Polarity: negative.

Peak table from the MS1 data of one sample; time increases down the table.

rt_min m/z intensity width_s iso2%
4.80 900.856 1.2e4 7 -
4.80 755.830 1.2e4 14 -
4.80 932.847 1.1e4 9 52
4.80 646.892 1.1e4 14 -
4.80 1188.807 1.1e4 7 -
4.80 786.374 9.7e3 7 -
4.80 1074.328 9.7e3 8 -
4.80 794.865 8.0e3 9 96
4.80 251.460 7.6e3 11 -
4.80 910.853 7.4e3 11 -
4.80 560.411 7.2e3 8 -
4.80 1131.818 7.2e3 7 -
4.80 1014.839 7.0e3 7 -
4.80 449.922 6.1e3 20 -
4.80 166.975 6.1e3 11 -
4.80 858.842 5.9e3 9 -
4.80 1044.830 5.9e3 5 -
4.80 737.872 5.8e3 9 -
4.80 793.863 5.4e3 12 -
4.80 820.367 5.1e3 5 -
4.80 871.810 4.9e3 9 -
4.80 128.981 4.8e3 11 -
4.80 869.810 4.7e3 8 -
4.80 578.061 4.7e3 22 -
4.80 194.469 4.2e3 14 -
4.80 505.899 4.2e3 18 -
4.80 928.852 4.0e3 7 -
4.80 365.443 3.6e3 9 -
4.80 566.896 3.5e3 18 -
4.80 650.880 3.1e3 11 -
4.80 751.878 3.0e3 14 -
4.82 630.879 1.5e4 9 56
4.82 744.859 1.3e4 11 -
4.82 756.828 1.2e4 14 51
4.82 745.860 1.0e4 7 -
4.82 797.873 8.4e3 14 -
4.82 746.859 8.2e3 12 -
4.82 602.885 7.8e3 10 -
4.82 557.911 7.5e3 9 -
4.82 455.929 5.8e3 20 -
4.82 860.842 5.3e3 11 -
4.82 650.899 4.3e3 9 -
4.82 852.848 4.2e3 11 -
4.82 974.825 4.0e3 8 -
4.82 308.878 3.8e3 20 -
4.82 246.960 3.7e3 20 -
4.82 389.888 2.4e3 15 -
4.84 402.917 1.4e4 12 -
4.84 678.881 1.2e4 15 -
4.84 456.925 7.1e3 20 -
4.84 805.031 4.6e3 14 -
4.84 543.912 3.9e3 17 -
4.84 506.895 3.7e3 15 -
4.87 288.937 1.0e4 15 -
4.87 692.043 5.6e3 15 -
4.87 686.887 4.4e3 15 -
4.87 636.897 4.0e3 6 -
4.89 340.947 1.4e4 11 -
4.89 322.942 6.6e3 10 -
4.89 342.944 3.7e3 7 -
4.89 628.892 3.3e3 7 -
4.92 462.084 1.2e4 17 16
4.92 522.915 3.2e3 7 -
4.92 514.911 3.1e3 8 -
4.92 622.884 2.6e3 14 -
4.95 530.071 3.5e3 10 -
4.95 1099.689 2.2e3 19 -
4.95 636.048 2.0e3 11 -
4.95 322.914 1.5e3 7 -
4.95 356.924 1.1e3 10 -
4.99 400.930 4.8e3 11 -
4.99 402.927 3.5e3 13 -
4.99 294.954 2.5e3 10 -
4.99 508.904 2.3e3 14 -
4.99 638.044 1.2e3 12 -
5.03 727.385 3.2e3 18 -
5.03 943.320 2.7e3 18 -
5.03 865.301 2.4e3 15 -
5.03 348.920 2.4e3 16 -
5.03 350.918 1.5e3 11 -
5.03 242.944 1.2e3 13 -
5.03 174.052 1.1e3 11 -
5.08 259.079 9.9e3 11 -
5.08 416.091 8.0e3 19 -
5.08 327.067 5.8e3 8 -
5.08 288.947 4.4e3 18 -
5.08 275.057 3.9e3 11 -
5.08 264.968 3.6e3 23 -
5.08 281.074 2.8e3 11 -
5.08 462.912 2.4e3 11 -
5.08 266.965 2.2e3 18 -
5.08 440.930 2.0e3 16 -
5.08 438.933 1.8e3 11 -
5.08 460.915 1.7e3 11 -
5.08 222.957 1.7e3 16 -
5.08 833.363 1.6e3 13 -
5.08 484.079 1.5e3 13 -
5.08 290.173 1.5e3 11 -
5.08 478.061 1.4e3 16 -
5.08 304.113 1.3e3 13 -
5.08 444.091 1.3e3 11 -
5.08 649.368 1.3e3 13 -
5.08 1049.296 1.1e3 11 -
5.08 455.038 1.0e3 11 -
5.08 314.951 9.9e2 11 -
5.13 220.959 1.1e4 26 -
5.13 394.109 8.4e3 21 -
5.13 568.074 4.7e3 16 62
5.13 1213.683 3.7e3 13 -
5.13 160.957 3.2e3 19 -
5.13 213.086 3.2e3 11 -
5.13 207.060 2.9e3 18 -
5.13 697.215 2.4e3 18 -
5.13 590.056 2.2e3 13 -
5.13 380.129 2.2e3 16 -
5.13 162.954 2.1e3 19 -
5.13 387.051 1.9e3 11 -
5.13 592.053 1.5e3 13 -
5.13 442.927 1.2e3 13 -
5.21 286.950 9.1e3 19 -
5.21 222.050 8.8e3 9 -
5.25 302.924 8.4e3 11 -
5.28 754.730 1.1e4 11 -
5.28 670.769 1.1e4 11 -
5.28 557.897 8.7e3 10 -
5.30 518.817 9.5e3 14 -
5.30 838.692 9.2e3 7 -
5.30 922.653 8.8e3 7 -
5.30 489.908 7.5e3 13 -
5.33 624.710 1.5e4 8 -
5.33 1004.615 1.4e4 8 -
5.33 556.723 1.3e4 9 -
5.33 657.831 9.0e3 11 -
5.36 693.730 1.2e4 9 -
5.36 650.749 1.1e4 11 -
5.36 573.870 8.5e3 11 -
5.36 638.919 8.5e3 11 -
5.38 735.708 1.3e4 12 -
5.38 856.666 1.2e4 8 -
5.38 734.711 1.0e4 8 -
5.38 432.806 5.1e3 9 -
5.41 819.672 1.4e4 9 -
5.41 1079.548 1.3e4 8 -
5.41 861.654 1.1e4 6 -
5.41 624.790 6.4e3 9 -
5.41 692.731 6.2e3 11 -
5.43 886.708 1.5e4 7 -
5.43 792.718 1.2e4 11 -
5.43 1038.651 1.1e4 6 -
5.43 258.926 1.1e4 11 -
5.43 910.622 1.1e4 12 -
5.43 282.907 9.3e3 15 -
5.46 316.366 1.4e4 7 -
5.46 190.422 1.4e4 7 -
5.46 1140.499 1.2e4 7 -
5.46 620.750 1.1e4 12 -
5.60 684.750 1.2e4 9 -
5.89 587.159 8.7e3 6 -
5.91 636.043 1.3e4 11 -
5.91 620.187 9.7e3 11 -
5.91 559.167 7.7e3 13 -
5.94 379.099 1.3e4 13 -
5.94 1097.202 1.2e4 4 -
5.94 839.159 1.1e4 7 -
5.94 376.013 1.1e4 10 -
5.96 694.978 1.5e4 7 -
5.96 565.163 1.5e4 4 -
5.96 657.024 1.3e4 10 -
5.96 786.151 1.2e4 9 -
5.96 451.018 8.3e3 13 -
5.96 112.531 7.8e3 12 -
5.96 1016.119 5.8e3 7 -
5.96 193.558 5.4e3 10 -
5.99 770.973 1.5e4 6 -
5.99 401.023 1.1e4 12 -
5.99 330.879 9.2e3 9 -
5.99 469.029 9.0e3 13 -
5.99 396.992 8.7e3 9 -
5.99 755.003 5.5e3 7 -
6.01 733.017 1.3e4 9 -
6.01 691.008 1.2e4 7 -
6.01 360.994 1.0e4 7 -
6.03 487.131 1.5e4 6 -
6.03 823.238 1.0e4 8 -
6.03 471.026 8.3e3 6 -
6.03 279.038 5.4e3 7 -
6.06 377.102 8.7e3 14 -
6.06 839.128 8.2e3 8 -
6.08 679.151 1.2e4 9 -
6.08 289.033 1.1e4 6 -
6.11 415.110 1.4e4 6 -
6.11 709.124 1.2e4 5 -
6.14 349.101 1.4e4 5 -
6.14 389.131 1.3e4 7 -
6.14 593.123 1.1e4 5 -
6.14 695.110 9.9e3 9 -
6.14 733.067 6.8e3 12 -
6.14 671.064 6.5e3 11 -
6.14 321.023 5.5e3 19 -
6.14 729.055 4.0e3 9 -
